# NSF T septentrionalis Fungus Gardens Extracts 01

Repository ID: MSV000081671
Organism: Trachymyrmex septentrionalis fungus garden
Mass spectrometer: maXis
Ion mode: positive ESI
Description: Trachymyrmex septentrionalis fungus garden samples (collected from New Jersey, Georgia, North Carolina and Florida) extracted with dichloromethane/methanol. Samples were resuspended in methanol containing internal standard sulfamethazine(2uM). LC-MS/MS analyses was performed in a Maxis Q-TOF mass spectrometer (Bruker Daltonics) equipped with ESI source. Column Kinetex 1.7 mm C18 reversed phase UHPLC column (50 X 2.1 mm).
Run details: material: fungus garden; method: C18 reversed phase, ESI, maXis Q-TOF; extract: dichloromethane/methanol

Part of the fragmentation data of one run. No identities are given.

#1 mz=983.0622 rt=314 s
msms = [(348.758,127),(413.078,135),(428.160,118),(451.962,129),(473.060,124),(566.716,178),(585.570,122),(701.703,131),(876.632,118),(891.209,138),(922.006,999),(923.018,138),(935.675,218),(965.444,206)]

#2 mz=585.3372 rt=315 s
msms = [(202.104,368),(216.123,957),(217.127,396),(228.123,93),(242.138,123),(284.954,95),(324.219,289),(331.182,139),(370.939,100),(371.221,999),(372.221,236),(453.338,121),(582.370,97),(585.338,347)]

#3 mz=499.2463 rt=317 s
msms = [(179.046,126),(252.965,136),(266.948,95),(287.131,129),(303.203,109),(325.161,107),(347.114,116),(350.941,126),(360.917,100),(363.102,91),(406.895,94),(442.988,126),(454.947,101),(499.248,999)]

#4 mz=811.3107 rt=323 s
msms = [(265.083,25),(312.042,20),(314.318,29),(400.189,21),(409.165,166),(410.165,39),(425.136,999),(426.140,242),(427.139,88),(429.140,22),(443.134,22),(559.033,20),(615.937,24),(671.522,20)]

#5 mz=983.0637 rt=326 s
msms = [(251.121,124),(286.911,153),(371.120,139),(409.171,198),(423.152,175),(429.241,130),(601.015,133),(611.253,147),(638.150,141),(651.961,161),(723.921,128),(829.147,177),(922.015,999),(923.010,253)]

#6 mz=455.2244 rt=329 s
msms = [(191.097,155),(207.072,126),(233.065,150),(237.035,144),(253.003,136),(287.239,130),(302.962,141),(317.139,154),(330.918,141),(348.020,128),(349.129,154),(367.130,194),(438.280,131),(455.227,999)]

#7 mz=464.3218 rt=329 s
msms = [(202.103,154),(229.232,186),(251.124,147),(264.064,198),(298.996,201),(306.242,999),(307.244,260),(315.074,191),(321.171,189),(345.031,160),(346.202,151),(355.271,165),(372.271,161),(409.153,170)]

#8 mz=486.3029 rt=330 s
msms = [(166.089,158),(197.045,123),(218.190,98),(228.018,146),(242.788,114),(259.136,117),(260.246,129),(273.998,113),(303.116,158),(317.010,142),(321.213,119),(368.967,189),(451.992,101),(486.301,999)]

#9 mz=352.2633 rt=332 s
msms = [(168.996,86),(212.906,119),(214.127,152),(253.853,92),(255.172,137),(259.054,123),(269.170,121),(270.185,999),(271.187,150),(272.062,119),(285.104,108),(286.958,124),(312.213,97),(350.130,90)]

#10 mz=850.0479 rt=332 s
msms = [(261.022,79),(313.275,83),(315.152,62),(329.052,118),(396.141,67),(418.859,88),(499.272,64),(512.854,62),(538.817,64),(575.309,61),(695.855,70),(738.129,65),(808.005,999),(808.997,126)]

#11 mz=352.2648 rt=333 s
msms = [(192.137,64),(199.098,61),(211.090,54),(214.117,61),(269.176,131),(270.187,999),(271.185,152),(272.188,74),(292.893,43),(294.219,58),(296.194,46),(313.019,87),(314.198,53),(336.791,67)]

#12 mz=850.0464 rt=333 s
msms = [(337.101,110),(427.869,85),(443.145,86),(460.993,101),(500.022,92),(501.972,109),(545.155,103),(546.002,91),(554.509,97),(565.721,131),(583.983,90),(793.922,102),(807.992,999),(808.354,102)]

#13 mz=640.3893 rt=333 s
msms = [(308.258,999),(309.262,237),(320.260,267),(321.264,44),(350.271,26),(368.279,256),(369.281,86),(370.295,27),(386.289,572),(387.291,85),(388.296,47),(409.160,36),(548.333,57),(549.347,32)]

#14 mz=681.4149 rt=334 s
msms = [(204.089,279),(288.919,241),(308.265,375),(332.254,198),(386.287,999),(394.780,209),(409.166,234),(464.177,191),(478.863,173),(523.479,341),(537.536,159),(566.898,157),(586.294,225),(601.546,175)]

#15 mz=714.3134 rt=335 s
msms = [(201.001,143),(297.697,152),(406.453,149),(438.251,259),(442.244,152),(448.233,307),(466.248,154),(480.257,196),(539.266,144),(568.290,141),(586.290,999),(587.288,285),(678.336,613),(679.332,271)]

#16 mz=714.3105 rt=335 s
msms = [(279.042,301),(407.217,170),(409.166,286),(417.058,154),(424.241,161),(438.257,153),(479.198,175),(480.261,150),(510.999,162),(568.700,161),(586.290,999),(678.333,758),(679.334,290),(681.388,148)]

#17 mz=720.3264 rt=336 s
msms = [(322.142,122),(358.942,125),(360.037,117),(437.187,135),(481.241,120),(484.011,131),(485.004,111),(550.501,126),(559.003,113),(618.820,162),(619.773,118),(662.371,999),(663.367,350),(678.993,112)]

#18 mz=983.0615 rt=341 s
msms = [(337.108,87),(395.938,89),(409.171,112),(455.661,94),(518.073,82),(582.988,81),(686.043,90),(695.278,122),(721.109,82),(734.449,94),(807.998,94),(837.336,77),(922.007,999),(924.026,81)]

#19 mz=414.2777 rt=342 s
msms = [(217.040,137),(232.095,169),(237.125,415),(237.160,141),(268.828,200),(294.993,198),(298.097,150),(315.176,999),(316.176,331),(332.083,131),(332.160,188),(335.258,126),(390.034,124),(412.162,145)]

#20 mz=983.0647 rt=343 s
msms = [(255.034,130),(282.280,139),(286.841,135),(369.150,139),(378.104,132),(409.176,388),(482.794,127),(565.199,132),(572.295,170),(665.855,130),(782.478,147),(922.009,999),(922.991,250),(923.040,165)]

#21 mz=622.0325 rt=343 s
msms = [(239.127,105),(259.008,149),(268.965,91),(340.881,101),(352.944,160),(353.074,118),(386.025,95),(409.176,187),(410.173,95),(443.178,110),(454.858,88),(484.145,125),(541.013,166),(622.029,999)]

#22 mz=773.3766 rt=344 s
msms = [(175.027,150),(329.177,59),(331.132,999),(332.132,192),(387.192,460),(388.189,136),(391.159,50),(392.689,62),(409.172,182),(415.304,47),(448.442,55),(499.125,55),(520.096,50),(598.827,50)]

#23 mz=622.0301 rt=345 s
msms = [(241.068,99),(241.094,90),(275.165,96),(296.990,127),(342.653,154),(387.198,90),(409.181,344),(422.761,106),(468.690,93),(502.790,91),(574.267,89),(603.365,86),(617.431,132),(622.028,999)]

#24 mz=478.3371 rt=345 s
msms = [(242.249,115),(299.043,25),(308.257,299),(320.259,999),(321.259,152),(322.265,54),(332.261,23),(350.266,57),(351.276,39),(368.277,143),(369.290,32),(386.291,45),(409.170,26),(443.146,25)]

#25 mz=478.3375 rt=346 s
msms = [(207.209,19),(242.246,122),(243.246,19),(308.258,301),(309.259,63),(320.258,999),(321.262,221),(322.269,22),(350.268,41),(351.278,20),(368.279,130),(369.284,53),(386.291,66),(461.159,18)]

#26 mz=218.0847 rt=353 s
msms = [(200.118,999)]

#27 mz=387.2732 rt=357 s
msms = [(219.184,86),(229.133,61),(231.109,58),(238.971,62),(260.953,102),(265.156,52),(291.970,83),(309.111,72),(317.142,63),(325.822,56),(337.210,46),(347.055,96),(353.019,80),(387.275,999)]

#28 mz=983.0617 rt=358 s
msms = [(388.006,135),(528.691,159),(555.301,184),(564.513,163),(605.469,194),(622.231,149),(629.078,145),(716.081,135),(767.332,278),(818.826,157),(906.995,129),(922.012,999),(923.014,218),(979.544,174)]

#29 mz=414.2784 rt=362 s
msms = [(179.077,22),(204.146,21),(208.089,44),(210.137,36),(225.029,32),(237.128,999),(238.127,107),(239.059,21),(239.135,19),(278.147,20),(315.174,407),(316.175,82),(359.236,63),(412.183,19)]

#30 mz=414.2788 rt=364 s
msms = [(195.074,21),(209.130,18),(210.134,41),(225.030,38),(237.128,999),(238.130,138),(239.135,25),(263.024,19),(271.171,25),(315.172,517),(316.176,109),(317.176,29),(354.221,19),(368.072,24)]

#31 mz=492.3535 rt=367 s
msms = [(224.993,95),(231.119,137),(256.269,168),(275.122,122),(285.168,96),(312.084,98),(322.273,311),(334.270,999),(335.276,266),(345.235,98),(382.299,128),(383.298,166),(457.102,100),(489.340,117)]

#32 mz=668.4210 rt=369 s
msms = [(194.109,147),(331.918,130),(336.285,999),(337.297,369),(338.318,171),(348.293,250),(380.051,139),(396.308,304),(398.004,144),(413.288,157),(414.324,491),(415.330,159),(490.856,163),(524.470,258)]

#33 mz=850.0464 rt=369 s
msms = [(294.870,195),(310.962,158),(348.995,147),(357.012,190),(381.143,149),(422.835,147),(450.778,190),(501.070,142),(514.944,200),(584.299,170),(692.169,145),(703.043,176),(808.004,999),(808.983,243)]

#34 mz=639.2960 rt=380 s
msms = [(327.167,48),(331.101,45),(331.190,64),(338.113,45),(355.278,45),(386.740,47),(432.103,55),(457.954,51),(473.033,49),(483.286,55),(527.027,48),(532.701,57),(553.880,67),(639.301,999)]

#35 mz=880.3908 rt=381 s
msms = [(217.107,139),(411.185,112),(438.265,137),(494.474,168),(494.872,108),(503.303,134),(587.091,164),(633.001,141),(641.182,148),(647.288,102),(718.994,107),(820.374,316),(821.380,168),(880.387,999)]

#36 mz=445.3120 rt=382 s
msms = [(187.003,151),(201.010,87),(207.134,137),(227.155,90),(245.154,79),(285.031,88),(325.264,91),(340.312,122),(357.147,86),(358.077,106),(360.244,81),(362.193,142),(363.194,82),(445.313,999)]

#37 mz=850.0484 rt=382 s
msms = [(299.258,211),(331.155,165),(371.151,181),(440.723,227),(578.731,221),(583.170,169),(612.782,219),(619.109,177),(663.012,165),(675.982,162),(808.005,999),(809.007,268),(810.044,199),(830.758,177)]

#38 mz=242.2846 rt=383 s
msms = [(215.100,124),(225.161,87),(242.286,999)]

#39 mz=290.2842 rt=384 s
msms = [(194.104,53),(198.222,999),(199.227,368),(201.901,70),(202.105,32),(217.136,44),(230.155,74),(236.978,50),(242.989,88),(249.188,101),(290.281,954)]

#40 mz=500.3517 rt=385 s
msms = [(166.988,78),(225.090,69),(235.160,72),(238.100,74),(267.137,205),(268.137,67),(285.703,63),(293.186,125),(316.897,59),(327.201,64),(387.213,80),(401.250,999),(402.248,253),(481.249,63)]

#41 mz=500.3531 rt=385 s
msms = [(191.888,100),(197.043,128),(215.136,117),(225.103,140),(251.157,101),(267.137,183),(268.151,96),(315.981,100),(319.031,103),(376.326,114),(381.209,108),(388.078,96),(401.248,999),(402.260,433)]

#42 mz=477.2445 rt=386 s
msms = [(176.991,79),(205.169,69),(247.033,58),(258.992,54),(314.984,45),(324.889,50),(371.025,45),(379.170,50),(387.205,52),(397.180,279),(398.190,91),(399.187,61),(430.246,98),(477.246,999)]

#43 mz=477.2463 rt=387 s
msms = [(230.086,42),(246.900,54),(273.118,40),(294.193,51),(309.042,62),(331.216,60),(332.193,44),(355.256,53),(368.002,46),(397.182,551),(398.177,113),(399.192,58),(426.193,46),(477.247,999)]

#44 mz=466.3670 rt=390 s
msms = [(191.142,138),(250.145,54),(270.870,68),(287.074,52),(300.939,85),(320.921,66),(327.164,60),(339.233,69),(354.862,58),(367.265,999),(368.264,421),(369.271,80),(399.789,63),(448.162,68)]

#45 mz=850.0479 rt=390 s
msms = [(303.103,132),(357.010,162),(453.204,146),(475.180,156),(484.957,151),(513.180,127),(515.199,153),(572.939,137),(625.096,148),(723.492,154),(804.076,145),(808.012,999),(808.404,127),(809.005,146)]

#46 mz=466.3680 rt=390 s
msms = [(239.089,32),(252.141,45),(294.276,50),(296.117,47),(310.956,33),(349.088,43),(351.229,48),(367.265,999),(368.268,222),(369.201,41),(369.272,125),(383.271,37),(453.103,39),(464.342,40)]

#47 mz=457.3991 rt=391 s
msms = [(207.117,68),(218.158,70),(255.187,56),(282.277,107),(300.258,58),(300.303,58),(312.049,70),(334.308,80),(380.315,435),(381.336,87),(398.326,737),(399.329,251),(441.033,56),(457.397,999)]

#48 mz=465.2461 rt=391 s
msms = [(191.144,20),(217.164,15),(253.938,16),(322.023,16),(344.190,18),(364.855,15),(367.264,239),(368.018,16),(368.255,39),(375.362,19),(391.199,21),(416.076,16),(430.025,23),(465.245,999)]

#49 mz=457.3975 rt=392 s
msms = [(179.106,40),(197.116,42),(246.874,59),(285.078,50),(336.320,43),(362.296,47),(380.314,342),(381.315,90),(398.322,620),(399.328,234),(420.035,45),(439.148,47),(439.388,40),(457.397,999)]

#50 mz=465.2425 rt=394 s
msms = [(227.042,30),(237.069,30),(244.991,38),(258.067,59),(272.160,38),(279.080,32),(330.990,39),(337.187,32),(346.970,41),(367.268,103),(379.111,43),(429.019,88),(430.024,33),(465.242,999)]

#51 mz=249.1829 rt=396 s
msms = [(175.110,55),(191.099,70),(193.121,999),(194.968,29),(195.126,94),(233.064,84),(236.980,67),(249.182,146)]

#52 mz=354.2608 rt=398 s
msms = [(168.005,137),(182.118,312),(194.012,119),(200.126,999),(200.155,137),(237.149,114),(239.072,111),(258.936,160),(273.162,162),(294.236,224),(312.249,430),(317.999,129),(337.199,131),(352.202,106)]

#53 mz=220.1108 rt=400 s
msms = [(202.076,248),(204.080,221),(205.091,176),(217.086,71),(218.095,150),(220.109,999)]

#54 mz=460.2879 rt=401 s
msms = [(191.024,207),(211.130,354),(219.103,142),(246.027,179),(274.124,203),(297.195,149),(301.956,163),(304.931,196),(314.184,158),(315.229,137),(443.261,351),(444.271,415),(457.270,999),(458.267,294)]

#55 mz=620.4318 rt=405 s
msms = [(189.013,149),(209.116,339),(227.174,138),(233.190,313),(277.215,999),(310.134,156),(321.240,213),(342.210,135),(360.202,168),(446.741,130),(477.995,126),(539.993,145),(617.187,515),(618.209,158)]

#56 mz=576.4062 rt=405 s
msms = [(193.118,143),(203.960,141),(218.117,153),(233.188,999),(234.195,158),(261.927,212),(277.212,630),(278.174,146),(278.210,143),(291.062,145),(308.942,141),(351.110,141),(497.118,150),(574.070,150)]

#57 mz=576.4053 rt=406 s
msms = [(191.151,99),(209.117,465),(233.189,965),(234.195,117),(259.201,448),(277.215,999),(278.217,273),(293.087,121),(321.243,101),(365.130,137),(413.115,131),(423.176,99),(447.252,140),(459.222,117)]

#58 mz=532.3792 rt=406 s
msms = [(209.116,143),(209.144,96),(229.149,86),(231.169,92),(233.188,999),(233.935,85),(234.190,261),(259.202,85),(260.212,94),(271.150,105),(277.213,978),(403.221,134),(426.840,89),(465.726,97)]

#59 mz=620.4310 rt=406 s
msms = [(169.023,137),(213.126,115),(233.186,967),(255.188,124),(259.206,153),(277.214,999),(361.253,138),(366.147,179),(381.941,128),(417.107,154),(435.902,151),(503.282,137),(540.003,129),(579.310,134)]

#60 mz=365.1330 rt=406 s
msms = [(205.982,113),(212.874,76),(220.092,157),(228.169,85),(232.085,127),(234.063,82),(247.072,85),(248.907,111),(254.965,96),(293.169,110),(307.158,85),(321.189,110),(363.244,211),(365.133,999)]

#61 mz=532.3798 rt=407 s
msms = [(184.072,112),(189.125,117),(207.133,94),(209.116,224),(233.154,94),(233.188,999),(235.134,130),(277.215,671),(322.251,92),(362.896,113),(368.107,109),(370.028,100),(398.228,100),(403.136,90)]

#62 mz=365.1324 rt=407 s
msms = [(192.133,103),(201.100,86),(228.126,95),(228.975,85),(235.029,100),(236.168,100),(256.921,88),(258.951,91),(271.053,92),(284.264,93),(336.142,100),(349.173,106),(363.234,172),(365.133,999)]

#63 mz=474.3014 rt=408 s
msms = [(193.085,81),(193.121,156),(195.102,41),(211.132,999),(212.134,95),(229.142,407),(230.147,46),(293.210,42),(311.218,63),(329.230,61),(339.173,71),(340.181,38),(413.142,48),(439.266,58)]

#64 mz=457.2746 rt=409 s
msms = [(175.076,22),(193.086,39),(193.121,143),(194.122,27),(203.066,26),(211.132,999),(212.134,180),(221.079,100),(222.081,23),(229.141,271),(230.146,48),(293.170,26),(321.171,23),(339.176,61)]

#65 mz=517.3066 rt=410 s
msms = [(175.111,78),(193.116,53),(211.131,999),(212.132,151),(221.074,51),(229.140,279),(247.148,37),(293.169,51),(311.216,56),(321.167,119),(339.175,118),(421.261,40),(439.267,88),(458.275,48)]

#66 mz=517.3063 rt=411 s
msms = [(193.121,98),(211.131,999),(212.138,109),(229.141,406),(230.143,67),(287.125,58),(293.175,42),(294.167,35),(316.922,35),(339.180,96),(357.190,38),(421.248,30),(457.276,30),(479.252,32)]

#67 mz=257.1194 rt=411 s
msms = [(185.004,999),(189.020,439),(197.041,517),(199.999,815),(202.992,631),(203.019,964),(203.107,411),(204.031,567),(218.997,375),(220.011,545),(221.031,815),(240.998,694),(241.033,659),(249.019,779)]

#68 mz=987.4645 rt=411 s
msms = [(479.263,12),(531.198,999),(532.200,233),(533.194,291),(534.196,68),(535.201,20),(536.203,15)]

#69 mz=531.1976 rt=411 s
msms = [(211.134,29),(267.095,62),(285.096,214),(286.102,28),(303.107,133),(385.191,29),(413.142,315),(414.165,26),(424.139,26),(451.323,72),(495.222,647),(496.222,208),(497.230,57),(531.197,999)]

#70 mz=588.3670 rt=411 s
msms = [(211.128,115),(229.140,106),(239.206,91),(357.187,87),(363.286,97),(479.258,132),(495.220,270),(496.235,144),(531.198,999),(532.204,340),(533.194,733),(534.205,128),(535.192,99),(585.239,91)]

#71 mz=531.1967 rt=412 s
msms = [(267.099,64),(285.098,241),(286.096,54),(303.111,124),(385.185,72),(413.144,360),(451.329,78),(452.328,48),(477.208,53),(478.215,44),(495.222,955),(496.223,244),(497.229,155),(531.197,999)]

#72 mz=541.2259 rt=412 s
msms = [(267.089,74),(287.103,55),(385.184,74),(395.133,43),(413.147,133),(430.174,47),(479.256,285),(480.264,195),(481.255,72),(495.221,175),(496.220,66),(513.257,41),(514.240,55),(541.224,999)]

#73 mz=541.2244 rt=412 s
msms = [(268.092,45),(285.094,123),(303.118,84),(313.095,47),(327.282,56),(354.108,46),(365.148,57),(479.255,309),(480.260,358),(481.031,44),(481.269,91),(495.229,301),(496.234,76),(541.227,999)]

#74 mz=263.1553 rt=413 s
msms = [(207.095,999),(208.102,121),(209.087,32),(263.154,668)]

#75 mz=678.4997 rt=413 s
msms = [(215.133,76),(225.224,70),(243.144,96),(365.148,72),(394.185,76),(455.327,86),(479.251,78),(523.469,999),(524.472,377),(524.768,100),(525.478,122),(531.193,97),(532.207,82),(620.600,82)]

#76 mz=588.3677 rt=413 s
msms = [(271.046,43),(285.093,41),(367.994,64),(385.128,35),(461.397,35),(478.104,35),(479.256,59),(495.224,198),(496.223,70),(531.197,999),(532.202,210),(533.197,360),(535.198,56),(563.198,34)]

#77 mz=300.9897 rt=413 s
msms = [(165.977,90),(166.982,24),(167.972,22),(183.116,9),(197.950,18),(198.035,15),(224.040,11),(225.044,33),(237.039,9),(257.014,9),(267.001,43),(268.011,71),(269.015,25),(300.989,999)]

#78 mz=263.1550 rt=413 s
msms = [(207.095,719),(208.101,252),(209.103,93),(216.997,55),(247.122,102),(263.155,999)]

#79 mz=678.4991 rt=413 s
msms = [(299.257,72),(310.994,45),(375.906,60),(382.941,64),(410.921,48),(420.691,48),(497.041,54),(523.141,45),(523.468,999),(524.470,238),(533.202,45),(641.272,46),(643.049,89),(654.377,46)]

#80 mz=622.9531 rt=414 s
msms = [(212.909,52),(321.173,74),(322.971,999),(323.974,179),(324.965,166),(359.242,61),(399.145,63),(479.249,60),(515.210,74),(532.623,76),(539.988,76),(569.135,57),(588.342,53),(620.360,55)]

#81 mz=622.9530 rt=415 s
msms = [(199.172,32),(221.086,36),(320.208,30),(320.247,62),(321.181,211),(322.973,999),(323.185,46),(323.973,215),(324.973,87),(361.166,34),(374.922,40),(391.825,44),(413.151,31),(463.087,41)]

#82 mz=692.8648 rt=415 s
msms = [(195.133,138),(299.250,201),(390.886,999),(391.178,140),(391.883,306),(392.170,154),(392.888,570),(393.879,122),(408.896,487),(479.257,194),(523.470,654),(532.206,160),(549.602,159),(551.513,417)]

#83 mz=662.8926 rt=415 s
msms = [(242.015,153),(359.176,108),(362.911,999),(363.908,176),(364.906,654),(365.134,425),(365.224,148),(366.134,145),(368.207,132),(380.917,644),(382.923,125),(523.464,512),(524.461,156),(563.494,125)]

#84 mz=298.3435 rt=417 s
msms = [(165.977,328),(197.130,105),(211.152,55),(239.114,66),(253.203,99),(255.210,63),(257.021,97),(267.005,131),(268.012,82),(269.017,58),(273.241,54),(280.079,61),(290.980,59),(298.342,999)]

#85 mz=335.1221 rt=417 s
msms = [(181.070,53),(186.919,41),(205.118,65),(222.915,78),(223.110,999),(223.147,58),(224.113,117),(253.098,89),(264.090,43),(285.981,69),(301.160,66),(316.972,45),(319.185,61),(333.154,81)]

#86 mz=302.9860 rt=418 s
msms = [(165.983,33),(166.979,34),(190.079,19),(195.079,20),(208.083,24),(210.857,16),(220.165,24),(223.110,106),(224.113,41),(239.182,15),(266.999,22),(269.010,17),(273.175,13),(300.991,999)]

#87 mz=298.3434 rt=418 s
msms = [(180.085,81),(181.063,82),(186.221,246),(197.948,79),(211.147,200),(212.150,78),(223.103,171),(240.810,101),(253.222,78),(254.191,73),(255.132,124),(265.019,104),(268.013,297),(298.345,999)]

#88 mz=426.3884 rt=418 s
msms = [(177.164,67),(242.970,56),(252.116,64),(257.059,61),(269.245,923),(270.247,186),(286.270,133),(289.976,59),(322.889,87),(324.212,66),(326.301,999),(327.302,125),(335.036,82),(338.219,63)]

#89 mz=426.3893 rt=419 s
msms = [(212.995,82),(269.242,999),(270.256,104),(275.152,85),(286.272,327),(297.100,98),(301.137,116),(311.291,93),(315.168,98),(326.303,711),(327.305,301),(410.252,106),(424.377,99),(426.388,118)]

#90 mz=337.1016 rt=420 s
msms = [(176.059,55),(223.109,999),(223.150,157),(224.121,153),(237.129,85),(253.064,79),(257.267,71),(265.070,82),(279.045,81),(301.163,76),(330.187,81),(332.960,36),(335.178,81)]

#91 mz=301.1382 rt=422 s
msms = [(166.983,273),(170.096,301),(189.089,318),(190.118,208),(195.099,307),(198.130,242),(207.080,239),(223.106,999),(268.004,290),(277.966,310),(283.261,236),(292.083,239),(299.054,211),(301.139,602)]
